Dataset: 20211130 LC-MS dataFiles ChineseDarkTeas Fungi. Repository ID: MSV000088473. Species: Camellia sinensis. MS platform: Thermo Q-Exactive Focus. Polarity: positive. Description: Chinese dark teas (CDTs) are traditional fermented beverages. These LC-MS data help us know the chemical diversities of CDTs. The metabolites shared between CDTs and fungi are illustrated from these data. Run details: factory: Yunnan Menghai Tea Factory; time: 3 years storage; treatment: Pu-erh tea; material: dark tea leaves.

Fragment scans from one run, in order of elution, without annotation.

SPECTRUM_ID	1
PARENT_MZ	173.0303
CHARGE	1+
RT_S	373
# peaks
150.014  100
122.019  76
99.003  29
132.004  22
97.008  7
104.009  5
80.993  5
149.979  4

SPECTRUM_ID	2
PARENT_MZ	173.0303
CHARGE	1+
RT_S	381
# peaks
150.014  100
122.019  75
99.003  29
132.004  22
97.008  7
104.009  5

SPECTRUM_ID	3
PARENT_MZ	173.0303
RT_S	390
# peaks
150.014  100
122.020  72
99.003  31
132.004  23
97.008  6
104.009  5
80.993  4

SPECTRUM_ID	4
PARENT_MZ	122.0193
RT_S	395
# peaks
122.019  100
97.008  31
79.018  30
56.965  21
88.023  14
99.003  10
78.997  7
70.013  6
104.009  3
60.987  3

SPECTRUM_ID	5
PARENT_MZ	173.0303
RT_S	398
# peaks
150.014  100
122.019  82
99.003  34
132.004  20
97.008  6
104.009  5
80.993  5

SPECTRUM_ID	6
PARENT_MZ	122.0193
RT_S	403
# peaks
122.020  100
79.018  25
56.965  22
97.008  18
88.023  13
78.997  11
60.987  6
99.003  5
70.013  5
56.047  3

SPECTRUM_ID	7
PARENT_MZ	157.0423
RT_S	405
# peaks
120.077  100
157.043  96
119.069  48

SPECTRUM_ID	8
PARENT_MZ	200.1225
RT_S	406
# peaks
154.042  100
119.073  27
118.065  14
165.011  4

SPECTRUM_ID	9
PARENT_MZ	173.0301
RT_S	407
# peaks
150.014  100
122.020  72
132.004  28
99.003  23
104.009  10
80.993  6
130.999  5
119.945  5
160.182  4

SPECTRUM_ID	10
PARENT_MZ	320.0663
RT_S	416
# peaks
84.960  100
297.051  100
315.062  28
279.040  18
56.965  15
102.970  11
232.072  7
311.102  5

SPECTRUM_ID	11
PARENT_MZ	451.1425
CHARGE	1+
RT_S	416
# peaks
451.143  100
257.062  60
275.073  26
200.042  7
122.071  3

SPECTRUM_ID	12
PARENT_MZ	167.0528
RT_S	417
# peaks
84.960  100
144.037  15
56.965  14
102.970  10
135.032  6
92.986  4
111.056  4

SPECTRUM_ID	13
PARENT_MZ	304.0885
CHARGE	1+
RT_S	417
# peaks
281.073  100
253.078  37
271.089  34
299.084  29
263.062  10
195.088  7

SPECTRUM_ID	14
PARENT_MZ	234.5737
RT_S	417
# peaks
232.072  100
223.066  28
56.965  10
214.062  9
144.037  8
195.087  6
56.050  5
92.076  5

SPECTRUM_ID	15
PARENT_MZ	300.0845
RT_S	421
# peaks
277.069  100
202.037  24
300.085  24
257.062  12
149.082  5

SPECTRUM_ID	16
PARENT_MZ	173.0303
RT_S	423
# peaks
150.014  100
122.019  73
99.003  35
132.004  28
80.993  8
104.009  6
53.039  5
97.911  4
61.936  4

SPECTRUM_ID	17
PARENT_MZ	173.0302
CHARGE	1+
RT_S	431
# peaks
150.014  100
122.020  64
132.003  23
99.003  22
80.993  7
104.009  4

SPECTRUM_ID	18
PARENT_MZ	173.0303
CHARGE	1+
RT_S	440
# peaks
150.014  100
122.019  79
99.003  28
132.004  21
97.008  7
80.993  6
126.998  4
104.009  4

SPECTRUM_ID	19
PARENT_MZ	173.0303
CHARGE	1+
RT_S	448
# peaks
150.014  100
122.019  78
99.003  32
132.004  21
97.008  7
80.993  7
104.009  7

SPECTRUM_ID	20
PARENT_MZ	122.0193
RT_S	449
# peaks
122.019  100
79.018  36
97.008  24
56.965  22
88.023  21
78.997  14
60.987  6
99.003  6
80.993  5
70.013  5

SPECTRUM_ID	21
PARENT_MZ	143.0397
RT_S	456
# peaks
79.018  100
120.024  56
88.023  44
70.013  32
56.965  29
97.008  16
78.997  14
114.115  13
102.013  5
102.022  4
61.008  4

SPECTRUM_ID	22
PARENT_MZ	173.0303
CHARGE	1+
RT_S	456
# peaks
150.014  100
122.019  81
99.003  32
132.004  20
97.008  7
104.009  6
80.993  5

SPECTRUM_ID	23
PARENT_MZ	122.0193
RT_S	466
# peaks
122.019  100
79.018  31
56.965  22
97.008  17
88.023  15
78.997  12
99.003  10
70.013  9
60.987  5
80.993  4

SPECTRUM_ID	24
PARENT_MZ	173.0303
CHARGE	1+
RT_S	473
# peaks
150.014  100
122.019  66
132.004  28
99.003  21
104.009  13
80.993  12
60.987  5

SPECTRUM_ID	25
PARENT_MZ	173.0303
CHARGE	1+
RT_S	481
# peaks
150.014  100
122.019  67
132.004  24
99.003  20
104.009  14
80.993  7

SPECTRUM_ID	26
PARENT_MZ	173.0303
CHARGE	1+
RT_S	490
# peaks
150.014  100
122.020  76
132.004  29
99.003  25
104.008  5

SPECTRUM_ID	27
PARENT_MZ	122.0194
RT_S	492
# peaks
122.019  100
79.018  36
97.008  33
56.965  23
88.023  18
99.003  13
70.013  10
78.997  9
80.993  4
104.009  3
60.987  3

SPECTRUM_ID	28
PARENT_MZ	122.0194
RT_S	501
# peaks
122.019  100
79.018  40
97.008  33
56.965  25
99.004  15
88.023  14
70.013  9
78.997  7
104.009  3
80.993  3
60.987  2

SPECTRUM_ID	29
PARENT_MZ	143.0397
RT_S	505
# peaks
79.018  100
120.024  44
88.023  39
56.965  28
70.013  18
97.008  17
114.115  17
78.997  16
61.008  8

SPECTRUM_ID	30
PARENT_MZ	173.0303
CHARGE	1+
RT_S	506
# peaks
150.014  100
122.019  77
132.004  25
99.003  23
104.009  8
80.993  7
